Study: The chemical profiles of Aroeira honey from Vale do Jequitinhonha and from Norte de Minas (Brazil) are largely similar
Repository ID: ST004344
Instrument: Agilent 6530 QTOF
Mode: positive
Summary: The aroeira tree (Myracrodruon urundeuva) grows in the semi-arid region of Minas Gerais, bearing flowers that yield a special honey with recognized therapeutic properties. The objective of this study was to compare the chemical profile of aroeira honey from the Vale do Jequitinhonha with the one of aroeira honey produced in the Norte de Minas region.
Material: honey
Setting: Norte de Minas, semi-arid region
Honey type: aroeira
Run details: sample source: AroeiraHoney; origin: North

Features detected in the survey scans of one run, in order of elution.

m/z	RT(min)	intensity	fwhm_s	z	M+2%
441.297	10.19	1.3e3	44	-	-
119.049	10.19	1.3e3	5	-	-
217.044	10.19	1.0e3	6	-	-
159.081	10.19	1.0e3	3	-	-
230.175	10.20	2.8e3	5	-	-
347.087	10.20	2.6e3	4	-	-
381.145	10.20	2.5e3	45	1	-
123.099	10.20	2.4e3	55	-	-
109.067	10.20	2.3e3	10	-	-
233.078	10.20	1.8e3	5	-	-
110.070	10.20	1.3e3	62	-	-
125.096	10.20	1.2e3	20	-	-
195.059	10.20	1.1e3	5	-	-
193.020	10.20	1.1e3	3	-	-
134.061	10.20	1.0e3	11	-	-
455.181	10.21	3.1e3	5	-	-
137.059	10.21	2.8e3	4	-	-
112.956	10.21	1.5e3	38	-	-
152.982	10.21	1.4e3	8	-	-
114.094	10.21	1.1e3	3	-	-
265.023	10.22	1.8e3	33	-	-
209.154	10.22	1.6e3	4	-	-
184.170	10.22	1.6e3	5	-	-
353.152	10.22	1.5e3	4	-	-
111.088	10.22	1.1e3	21	-	-
213.074	10.22	1.1e3	4	-	-
495.242	10.23	1.5e3	4	-	-
259.151	10.23	1.5e3	14	-	-
147.081	10.23	1.0e3	8	-	-
177.129	10.23	1.2e3	3	-	-
245.114	10.23	1.1e3	2	-	-
341.138	10.23	1.1e3	5	-	-
297.238	10.24	1.8e3	10	-	-
317.117	10.24	1.6e3	5	-	-
207.032	10.24	1.0e3	12	-	-
549.214	10.25	3.7e3	6	-	-
373.143	10.25	2.7e3	3	1	-
420.155	10.25	1.9e3	3	-	-
181.086	10.25	1.2e3	6	-	-
265.141	10.25	1.0e3	6	-	-
373.148	10.26	2.3e3	5	1	-
241.097	10.26	1.7e3	4	-	-
283.107	10.26	1.2e3	3	-	-
269.128	10.27	3.5e3	4	-	-
216.980	10.27	1.2e3	14	-	-
215.124	10.27	1.1e3	6	-	-
181.081	10.27	1.1e3	5	-	-
425.173	10.28	3.6e3	6	-	-
309.096	10.28	2.7e3	24	-	-
167.107	10.28	1.2e3	10	-	-
147.078	10.28	1.1e3	3	-	-
223.135	10.28	1.0e3	8	-	-
120.953	10.28	1.0e3	8	-	-
135.044	10.29	4.1e3	6	-	-
158.060	10.29	3.9e3	5	-	-
119.086	10.29	2.4e3	7	-	-
159.068	10.29	2.3e3	5	-	-
189.128	10.29	2.0e3	3	-	-
135.116	10.29	1.5e3	10	-	-
165.091	10.29	1.3e3	6	-	-
418.243	10.29	1.2e3	2	-	-
425.216	10.29	1.1e3	11	-	-
149.096	10.30	3.9e3	4	-	-
351.140	10.30	2.1e3	4	1	-
297.096	10.30	1.6e3	7	-	-
161.133	10.30	1.6e3	4	-	-
247.093	10.30	1.3e3	5	-	-
225.147	10.30	1.1e3	6	-	-
253.100	10.30	1.0e3	6	-	-
365.105	10.30	1.0e3	3	-	-
165.127	10.31	2.1e3	4	-	-
356.174	10.31	1.4e3	6	-	-
260.128	10.31	1.4e3	6	-	-
147.116	10.31	1.3e3	5	-	-
475.211	10.31	1.2e3	6	-	-
197.071	10.31	1.2e3	7	-	-
225.109	10.31	1.1e3	4	-	-
223.095	10.31	1.0e3	6	-	-
107.076	10.32	3.5e3	4	-	-
439.182	10.32	1.6e3	4	-	-
273.130	10.32	1.4e3	6	-	-
416.248	10.32	1.3e3	3	-	-
369.148	10.32	1.2e3	5	-	-
327.137	10.33	1.4e3	7	-	-
239.123	10.33	1.3e3	5	-	-
399.222	10.33	1.2e3	3	-	-
153.053	10.33	1.1e3	10	-	-
304.190	10.34	2.8e3	5	-	-
123.094	10.34	2.5e3	4	-	-
288.125	10.34	1.3e3	4	-	-
227.105	10.34	1.8e3	4	-	-
121.028	10.35	3.5e3	8	-	-
150.127	10.35	1.2e3	7	-	-
367.129	10.36	2.5e3	4	-	-
303.146	10.36	2.1e3	6	-	-
281.166	10.36	1.6e3	4	-	-
347.162	10.36	1.2e3	7	-	-
181.055	10.36	1.1e3	6	-	-
241.105	10.37	4.0e3	3	-	-
306.207	10.37	2.9e3	5	1	-
118.919	10.37	2.2e3	5	-	-
273.184	10.37	1.3e3	14	-	-
579.291	10.37	1.1e3	4	-	-
117.070	10.37	1.1e3	8	-	-
295.164	10.37	1.0e3	3	-	-
359.164	10.37	9.8e2	8	-	-
149.058	10.38	2.2e3	8	-	-
261.126	10.38	1.5e3	9	-	-
170.996	10.38	1.5e3	5	-	-
195.091	10.39	4.2e3	5	-	-
343.173	10.39	2.0e3	4	-	-
257.071	10.39	1.6e3	4	-	-
113.061	10.39	9.9e2	6	-	-
347.122	10.39	2.4e3	17	-	-
204.980	10.39	1.3e3	4	-	-
137.096	10.40	3.5e3	6	-	-
395.160	10.40	1.7e3	5	-	-
181.121	10.40	1.6e3	4	-	-
233.138	10.40	1.2e3	4	-	-
138.101	10.40	1.1e3	8	-	-
335.104	10.41	2.9e3	13	-	-
121.101	10.41	2.7e3	6	-	-
119.086	10.41	2.3e3	6	-	-
183.097	10.41	1.7e3	2	-	-
179.068	10.41	1.4e3	16	-	-
209.112	10.41	1.2e3	8	-	-
241.141	10.41	1.0e3	4	-	-
123.081	10.42	3.5e3	5	-	-
123.099	10.42	2.5e3	4	-	-
245.076	10.42	1.3e3	9	-	-
317.118	10.42	1.1e3	10	-	-
120.081	10.43	3.9e3	5	-	-
189.127	10.43	2.6e3	7	-	-
126.947	10.43	1.3e3	6	-	-
321.095	10.43	1.2e3	6	-	-
134.892	10.43	1.2e3	3	-	-
151.112	10.43	1.2e3	12	-	-
163.112	10.43	1.2e3	4	-	-
531.205	10.43	1.2e3	6	-	-
144.079	10.43	1.1e3	6	-	-
207.099	10.43	1.1e3	9	-	-
162.112	10.43	1.1e3	13	-	-
365.109	10.43	1.0e3	5	-	-
184.083	10.43	1.0e3	3	-	-
389.178	10.44	4.1e3	5	1	-
245.099	10.44	9.8e2	9	-	-
351.170	10.45	3.5e3	7	-	-
520.331	10.45	1.8e3	4	-	-
503.307	10.45	1.5e3	4	-	-
111.045	10.45	1.3e3	24	-	-
243.088	10.45	1.1e3	4	-	-
214.045	10.45	1.1e3	6	-	-
315.155	10.45	2.6e3	20	1	-
200.060	10.45	2.3e3	11	-	-
520.335	10.45	2.0e3	4	-	-
312.164	10.45	1.9e3	8	-	-
227.121	10.45	1.4e3	4	-	-
259.154	10.45	1.0e3	5	-	-
235.025	10.46	2.1e3	6	-	-
257.135	10.46	1.7e3	8	-	-
127.073	10.46	1.2e3	13	-	-
116.931	10.46	1.1e3	19	-	-
289.125	10.46	1.0e3	15	-	-
371.156	10.47	2.8e3	4	-	-
195.033	10.47	2.8e3	8	1	-
138.090	10.47	2.0e3	11	-	-
139.076	10.47	1.7e3	6	-	-
263.126	10.47	1.7e3	8	-	-
241.040	10.47	1.6e3	9	-	-
179.058	10.47	1.6e3	5	-	-
201.123	10.47	1.4e3	35	-	-
126.968	10.47	1.3e3	27	-	-
207.031	10.47	1.0e3	13	-	-
365.100	10.47	9.9e2	8	-	-
123.117	10.48	3.0e3	7	-	-
373.148	10.48	2.7e3	5	1	-
343.173	10.48	2.4e3	4	-	-
387.135	10.48	2.4e3	5	-	-
147.116	10.48	1.9e3	6	-	-
388.131	10.48	1.8e3	8	-	-
229.017	10.48	1.8e3	8	-	-
211.006	10.48	1.7e3	6	-	-
287.112	10.48	1.7e3	9	-	-
225.107	10.48	1.6e3	6	-	-
139.006	10.48	1.4e3	7	-	-
289.161	10.48	1.2e3	8	-	-
328.145	10.49	1.7e3	7	-	-
393.108	10.49	1.7e3	3	-	-
124.991	10.49	1.7e3	7	-	-
273.104	10.49	1.4e3	2	-	-
225.148	10.49	1.2e3	4	-	-
226.158	10.49	1.2e3	4	-	-
291.114	10.50	1.5e3	2	-	-
293.101	10.50	1.4e3	4	-	-
167.062	10.50	2.0e3	7	-	-
135.080	10.50	1.3e3	24	-	-
313.172	10.50	1.2e3	11	-	-
100.933	10.51	1.9e3	20	-	-
325.125	10.51	1.3e3	4	-	-
539.267	10.51	1.1e3	5	-	-
